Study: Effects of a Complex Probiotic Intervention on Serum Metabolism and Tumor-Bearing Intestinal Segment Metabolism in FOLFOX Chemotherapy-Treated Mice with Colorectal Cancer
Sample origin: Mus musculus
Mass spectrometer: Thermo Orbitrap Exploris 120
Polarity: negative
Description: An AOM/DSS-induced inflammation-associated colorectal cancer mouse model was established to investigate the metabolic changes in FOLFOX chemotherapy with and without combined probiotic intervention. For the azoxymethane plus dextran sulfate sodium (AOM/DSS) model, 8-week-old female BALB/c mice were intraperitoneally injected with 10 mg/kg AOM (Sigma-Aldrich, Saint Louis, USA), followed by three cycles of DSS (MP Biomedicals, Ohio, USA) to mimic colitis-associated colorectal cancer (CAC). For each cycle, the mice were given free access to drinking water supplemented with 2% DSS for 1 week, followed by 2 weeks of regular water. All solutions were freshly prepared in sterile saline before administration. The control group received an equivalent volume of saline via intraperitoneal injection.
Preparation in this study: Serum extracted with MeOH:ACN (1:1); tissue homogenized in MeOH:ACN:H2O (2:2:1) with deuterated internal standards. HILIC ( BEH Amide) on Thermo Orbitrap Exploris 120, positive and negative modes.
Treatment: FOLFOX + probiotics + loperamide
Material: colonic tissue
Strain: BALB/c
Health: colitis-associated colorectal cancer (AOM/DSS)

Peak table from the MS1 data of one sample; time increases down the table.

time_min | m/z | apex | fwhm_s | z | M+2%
3.06 | 807.734 | 3.4e5 | 7 | - | -
3.06 | 172.985 | 3.0e5 | 5 | - | -
3.06 | 706.775 | 2.9e5 | 5 | - | -
3.06 | 657.788 | 2.6e5 | 7 | - | -
3.06 | 986.691 | 2.5e5 | 3 | - | -
3.06 | 1005.678 | 2.4e5 | 5 | - | -
3.06 | 202.938 | 2.2e5 | 4 | - | -
3.06 | 1024.648 | 2.2e5 | 7 | 1 | -
3.06 | 856.232 | 2.1e5 | 5 | 1 | -
3.06 | 170.969 | 2.1e5 | 5 | - | -
3.06 | 922.698 | 1.9e5 | 5 | 1 | 85
3.06 | 807.242 | 1.7e5 | 5 | - | -
3.06 | 838.738 | 1.7e5 | 4 | - | -
3.06 | 1104.645 | 1.7e5 | 4 | - | -
3.06 | 973.679 | 1.7e5 | 3 | - | -
3.06 | 690.289 | 1.5e5 | 5 | - | -
3.06 | 113.024 | 1.5e5 | 4 | - | -
3.06 | 212.957 | 1.4e5 | 9 | - | -
3.06 | 1006.669 | 1.4e5 | 5 | - | -
3.06 | 757.260 | 1.3e5 | 5 | - | -
3.07 | 87.008 | 9.1e5 | 3 | - | -
3.07 | 179.038 | 6.4e5 | 2 | - | -
3.07 | 244.093 | 4.6e5 | 3 | - | -
3.07 | 708.766 | 3.9e5 | 5 | - | -
3.07 | 352.211 | 3.5e5 | 3 | - | -
3.07 | 658.782 | 3.4e5 | 5 | - | -
3.07 | 190.035 | 3.3e5 | 2 | - | -
3.07 | 758.747 | 3.0e5 | 5 | - | -
3.07 | 173.008 | 2.7e5 | 3 | - | -
3.07 | 742.775 | 2.1e5 | 7 | - | -
3.07 | 789.754 | 2.0e5 | 7 | - | -
3.07 | 974.668 | 1.8e5 | 2 | - | -
3.07 | 907.696 | 1.7e5 | 6 | - | -
3.07 | 134.047 | 1.6e5 | 3 | - | -
3.07 | 988.676 | 1.4e5 | 5 | - | -
3.07 | 957.671 | 1.3e5 | 3 | - | -
3.07 | 494.852 | 1.3e5 | 5 | - | -
3.08 | 137.996 | 3.5e5 | 12 | - | -
3.08 | 659.771 | 2.9e5 | 5 | - | -
3.08 | 726.744 | 2.5e5 | 7 | 1 | -
3.08 | 824.720 | 1.7e5 | 8 | - | -
3.08 | 646.797 | 1.6e5 | 11 | - | -
3.08 | 927.658 | 1.5e5 | 4 | - | -
3.08 | 926.663 | 1.5e5 | 5 | - | -
3.09 | 114.980 | 5.4e5 | 13 | - | -
3.09 | 102.056 | 4.9e5 | 4 | - | -
3.09 | 154.036 | 4.6e5 | 20 | - | -
3.09 | 644.799 | 3.3e5 | 9 | - | -
3.09 | 609.793 | 1.6e5 | 5 | - | -
3.09 | 809.711 | 1.5e5 | 5 | - | -
3.09 | 729.720 | 1.5e5 | 7 | - | -
3.09 | 610.784 | 1.4e5 | 5 | - | -
3.09 | 890.688 | 1.4e5 | 6 | - | -
3.09 | 630.767 | 1.3e5 | 7 | - | -
3.10 | 155.020 | 9.4e5 | 7 | - | -
3.10 | 158.970 | 8.1e5 | 12 | - | -
3.10 | 546.822 | 5.5e5 | 9 | 1 | 46
3.10 | 72.993 | 4.4e5 | 11 | - | -
3.10 | 245.138 | 3.1e5 | 2 | - | -
3.10 | 592.811 | 2.2e5 | 8 | - | -
3.10 | 660.763 | 2.0e5 | 4 | - | -
3.10 | 679.739 | 1.7e5 | 5 | - | -
3.10 | 629.763 | 1.6e5 | 5 | - | -
3.10 | 760.722 | 1.5e5 | 5 | 2 | -
3.10 | 830.668 | 1.5e5 | 5 | - | -
3.10 | 680.733 | 1.5e5 | 4 | - | -
3.10 | 661.755 | 1.5e5 | 5 | - | -
3.10 | 711.740 | 1.4e5 | 7 | - | -
3.10 | 928.645 | 1.3e5 | 4 | - | -
3.12 | 189.087 | 8.7e5 | 3 | - | -
3.12 | 628.767 | 4.0e5 | 8 | - | -
3.12 | 630.747 | 2.4e5 | 5 | - | -
3.12 | 112.985 | 2.2e5 | 11 | - | -
3.12 | 160.949 | 2.1e5 | 7 | - | -
3.12 | 631.743 | 1.6e5 | 5 | 2 | -
3.13 | 448.845 | 1.1e6 | 9 | 1 | 37
3.13 | 432.814 | 7.7e5 | 8 | - | -
3.13 | 530.790 | 5.5e5 | 7 | 1 | 36
3.13 | 492.834 | 5.3e5 | 9 | - | -
3.13 | 590.811 | 5.3e5 | 7 | - | -
3.13 | 135.029 | 4.6e5 | 7 | - | -
3.13 | 394.858 | 4.4e5 | 9 | - | -
3.13 | 233.077 | 4.3e5 | 5 | - | -
3.13 | 117.019 | 3.3e5 | 13 | - | -
3.13 | 434.812 | 2.9e5 | 8 | - | -
3.13 | 117.954 | 2.1e5 | 11 | - | -
3.13 | 494.833 | 1.9e5 | 8 | - | -
3.13 | 730.709 | 1.9e5 | 5 | - | -
3.13 | 592.789 | 1.7e5 | 5 | 1 | -
3.13 | 241.107 | 1.6e5 | 3 | - | -
3.13 | 434.793 | 1.5e5 | 7 | - | -
3.13 | 532.768 | 1.4e5 | 7 | - | -
3.13 | 116.959 | 1.4e5 | 7 | - | -
3.13 | 494.813 | 1.4e5 | 7 | - | -
3.13 | 692.763 | 1.3e5 | 6 | - | -
3.14 | 201.113 | 5.1e5 | 3 | - | -
3.14 | 296.882 | 3.4e5 | 10 | - | -
3.14 | 728.728 | 2.0e5 | 7 | - | -
3.14 | 243.123 | 1.6e5 | 3 | - | -
3.14 | 396.856 | 1.4e5 | 10 | - | -
3.14 | 390.803 | 1.3e5 | 7 | - | -
3.15 | 334.837 | 1.4e6 | 9 | 1 | 28
3.15 | 252.892 | 1.1e6 | 10 | 1 | 19
3.15 | 304.114 | 3.6e5 | 3 | - | -
3.15 | 238.858 | 3.0e5 | 10 | - | -
3.15 | 181.014 | 2.1e5 | 12 | - | -
3.15 | 142.025 | 1.3e5 | 14 | - | -
3.16 | 167.021 | 7.8e5 | 3 | - | -
3.16 | 171.066 | 7.7e5 | 4 | - | -
3.16 | 292.827 | 1.7e5 | 9 | - | -
3.17 | 236.860 | 1.3e6 | 10 | - | -
3.17 | 175.072 | 9.7e5 | 3 | - | -
3.17 | 493.830 | 2.6e5 | 11 | - | -
3.17 | 591.808 | 2.5e5 | 10 | - | -
3.17 | 215.103 | 2.3e5 | 3 | - | -
3.17 | 161.944 | 2.0e5 | 11 | - | -
3.17 | 125.900 | 1.7e5 | 13 | - | -
3.17 | 273.049 | 1.3e5 | 4 | - | -
3.18 | 292.060 | 3.1e5 | 7 | - | -
3.18 | 174.040 | 1.9e5 | 4 | - | -
3.19 | 227.067 | 6.1e5 | 8 | 1 | -
3.19 | 395.853 | 3.0e5 | 10 | - | -
3.19 | 353.843 | 2.7e5 | 9 | - | -
3.19 | 670.835 | 1.7e5 | 10 | - | -
3.19 | 490.913 | 1.7e5 | 9 | - | -
3.19 | 451.820 | 1.6e5 | 9 | - | -
3.19 | 156.005 | 1.5e5 | 14 | - | -
3.19 | 297.876 | 1.5e5 | 10 | - | -
3.21 | 321.082 | 4.9e5 | 4 | - | -
3.21 | 572.858 | 2.5e5 | 10 | 1 | 29
3.21 | 432.871 | 2.4e5 | 8 | - | -
3.21 | 191.056 | 1.8e5 | 4 | - | -
3.21 | 530.848 | 1.4e5 | 9 | - | -
3.22 | 515.101 | 4.7e5 | 3 | - | -
3.22 | 474.882 | 3.5e5 | 10 | 1 | 27
3.22 | 161.056 | 2.7e5 | 2 | - | -
3.22 | 303.059 | 2.3e5 | 3 | - | -
3.22 | 306.033 | 2.3e5 | 3 | - | -
3.22 | 135.023 | 2.0e5 | 4 | - | -
3.23 | 163.024 | 3.0e5 | 6 | - | -
3.23 | 217.107 | 2.6e5 | 2 | - | -
3.24 | 193.985 | 1.2e6 | 3 | - | -
3.24 | 185.093 | 1.1e6 | 3 | - | -
3.24 | 162.939 | 9.5e5 | 8 | - | -
3.24 | 376.905 | 5.4e5 | 8 | - | -
3.24 | 202.083 | 3.1e5 | 3 | - | -
3.24 | 246.013 | 2.8e5 | 3 | - | -
3.24 | 243.038 | 2.3e5 | 3 | - | -
3.24 | 392.936 | 2.0e5 | 8 | - | -
3.24 | 318.863 | 1.9e5 | 8 | - | -
3.24 | 291.167 | 1.4e5 | 5 | - | -
3.25 | 278.928 | 5.7e5 | 7 | 1 | 16
3.25 | 334.894 | 4.1e5 | 8 | - | -
3.25 | 294.028 | 3.6e5 | 4 | - | -
3.25 | 245.139 | 3.4e5 | 3 | - | -
3.25 | 236.918 | 3.0e5 | 7 | - | -
3.25 | 379.879 | 1.5e5 | 5 | - | -
3.25 | 220.886 | 1.3e5 | 8 | - | -
3.25 | 477.856 | 1.3e5 | 6 | - | -
3.25 | 416.840 | 1.3e5 | 8 | - | -
3.28 | 290.087 | 1.1e6 | 3 | - | -
3.28 | 321.082 | 1.1e6 | 3 | 1 | -
3.28 | 103.003 | 3.2e5 | 13 | - | -
3.28 | 230.039 | 2.2e5 | 3 | - | -
3.28 | 225.053 | 1.3e5 | 2 | - | -
3.29 | 254.015 | 1.3e6 | 3 | - | -
3.29 | 130.050 | 1.1e6 | 3 | - | -
3.29 | 255.109 | 9.2e5 | 3 | - | -
3.29 | 262.954 | 6.4e5 | 3 | - | -
3.29 | 305.044 | 6.0e5 | 3 | - | -
3.29 | 306.039 | 5.7e5 | 3 | - | -
3.29 | 193.035 | 5.3e5 | 4 | - | -
3.29 | 236.004 | 3.8e5 | 6 | - | -
3.29 | 360.931 | 3.7e5 | 3 | - | -
3.29 | 135.970 | 2.7e5 | 30 | - | -
3.29 | 318.921 | 1.9e5 | 3 | - | -
3.29 | 278.985 | 1.8e5 | 3 | - | -
3.29 | 133.014 | 1.6e5 | 16 | - | -
3.29 | 376.962 | 1.5e5 | 3 | - | -
3.29 | 253.030 | 1.3e5 | 3 | - | -
3.29 | 209.045 | 1.3e5 | 12 | - | -
3.30 | 161.056 | 7.7e5 | 3 | - | -
3.30 | 508.963 | 6.3e5 | 3 | - | -
3.30 | 426.960 | 5.7e5 | 3 | - | -
3.30 | 344.957 | 5.7e5 | 3 | - | -
3.30 | 442.991 | 5.5e5 | 3 | - | -
3.30 | 360.988 | 4.4e5 | 3 | - | -
3.30 | 212.053 | 2.1e5 | 3 | - | -
3.30 | 532.925 | 1.5e5 | 3 | - | -
3.30 | 194.905 | 1.4e5 | 3 | - | -
3.30 | 243.060 | 1.3e5 | 3 | - | -
3.31 | 252.045 | 7.1e5 | 3 | - | -
3.31 | 374.041 | 5.4e5 | 2 | - | -
3.31 | 456.043 | 4.8e5 | 2 | - | -
3.31 | 524.994 | 2.9e5 | 6 | - | -
3.31 | 292.038 | 2.2e5 | 3 | - | -
3.31 | 540.910 | 1.5e5 | 3 | - | -
3.32 | 173.017 | 1.4e6 | 3 | - | -
3.32 | 614.984 | 1.3e6 | 13 | - | -
3.32 | 334.048 | 1.1e6 | 3 | - | -
